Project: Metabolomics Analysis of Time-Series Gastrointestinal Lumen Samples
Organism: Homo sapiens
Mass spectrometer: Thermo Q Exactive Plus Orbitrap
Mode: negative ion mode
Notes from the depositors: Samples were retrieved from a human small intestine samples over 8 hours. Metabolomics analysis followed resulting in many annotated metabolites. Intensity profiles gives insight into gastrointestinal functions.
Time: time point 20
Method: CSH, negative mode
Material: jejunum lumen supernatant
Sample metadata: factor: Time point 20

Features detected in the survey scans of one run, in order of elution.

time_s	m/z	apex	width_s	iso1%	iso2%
719	322.9662	6.9e4	12	-	-
719	1075.8455	1.7e5	5	-	-
719	119.9455	6.4e4	7	-	-
720	141.0472	2.7e5	6	-	-
720	933.7241	2.5e5	14	-	-
720	135.0344	2.4e5	5	-	-
720	578.4157	2.1e5	2	-	-
720	533.4047	1.8e5	10	-	-
720	308.9506	8.7e4	11	-	-
720	558.3275	8.1e4	9	-	-
720	306.9547	7.8e4	4	-	-
720	805.6216	7.0e4	5	-	-
720	300.0085	6.9e4	6	-	-
720	619.4602	4.0e5	13	-	-
720	140.9851	2.9e5	14	-	-
720	231.9777	8.9e4	13	-	-
720	470.0311	8.5e4	3	-	-
720	1118.8931	6.7e4	4	-	-
720	484.3285	6.4e4	4	-	-
721	212.0959	3.0e5	10	-	-
721	891.6772	2.9e5	9	74	-
721	1013.8225	2.1e5	10	-	-
721	226.0534	8.7e4	9	-	-
721	209.0656	8.1e4	5	-	-
721	135.0344	2.5e5	5	-	-
721	391.4329	1.6e5	5	-	-
721	156.9796	8.7e4	7	-	-
722	759.6166	1.4e5	7	-	-
722	181.0080	7.6e4	8	-	-
722	411.2870	7.0e4	4	-	-
722	287.1969	7.0e4	7	-	-
722	481.3291	5.7e5	25	-	-
722	820.6402	4.8e5	5	-	-
722	379.2670	3.8e5	30	-	-
722	1073.8430	3.4e5	9	-	-
722	941.7827	3.3e5	2	51	-
722	777.5904	2.9e5	5	-	-
722	224.0222	2.6e5	4	-	-
722	391.2577	2.2e5	13	-	-
722	620.4622	1.9e5	6	-	-
722	417.3037	1.7e5	4	-	-
722	935.7281	1.3e5	3	-	-
722	795.5928	1.3e5	13	-	-
722	354.2641	8.1e4	3	-	-
723	468.9685	8.2e4	6	-	-
723	391.1476	1.5e5	7	-	-
723	441.2797	8.4e4	5	-	-
724	116.9709	6.0e5	20	-	-
724	885.9364	2.3e5	3	-	-
724	212.9265	1.8e5	6	-	-
724	934.7264	1.6e5	6	-	-
724	118.9679	2.6e5	27	-	-
724	350.9619	1.4e5	12	-	-
724	429.0129	7.5e4	5	-	-
724	508.9837	8.3e4	9	-	-
724	248.9960	8.1e4	4	-	-
725	430.9679	1.8e5	6	-	-
725	306.9547	7.0e4	8	-	-
726	266.9622	2.3e5	3	-	-
726	213.1335	1.6e5	3	-	-
726	1115.8906	5.7e5	15	-	-
726	1074.8461	2.7e5	5	-	-
726	347.0103	1.7e5	2	-	-
726	245.0669	7.5e4	9	-	-
726	297.9967	6.8e4	5	-	-
727	483.3263	2.2e5	2	-	-
727	333.2620	2.1e5	3	-	-
727	373.3133	7.7e4	4	-	-
727	334.1056	6.4e4	8	-	-
727	338.9362	7.3e4	6	-	-
727	308.9506	7.1e4	5	-	-
728	212.0518	2.1e5	14	-	-
728	1075.8465	1.4e5	4	-	-
728	135.0436	1.3e5	11	-	-
728	185.1168	7.4e4	4	-	-
728	211.0944	7.3e4	5	-	-
728	119.9454	7.2e4	5	-	-
728	927.9832	1.6e5	4	35	-
728	1091.8451	1.3e5	9	-	-
729	407.1866	7.4e4	37	-	-
729	204.9395	6.6e4	6	-	-
729	421.2981	7.6e4	4	-	-
729	174.9526	6.6e4	5	-	-
730	1014.8250	2.2e5	2	-	-
730	1057.8727	1.6e5	7	-	-
730	215.0810	6.3e4	7	-	-
730	282.2512	1.7e5	5	-	-
730	320.9702	1.1e5	25	-	-
730	450.3133	7.8e4	7	-	-
731	137.0258	1.6e5	4	-	-
731	1116.8933	4.0e5	9	70	-
731	370.2428	3.2e5	7	-	-
731	1055.8695	3.0e5	9	89	-
731	417.3210	2.4e5	20	-	-
731	435.3304	1.2e5	6	-	-
731	508.3483	7.9e4	5	-	-
731	511.0156	7.8e4	3	-	-
731	447.2688	7.2e4	6	-	-
731	403.3054	6.8e4	4	-	-
731	146.0232	1.4e5	3	-	-
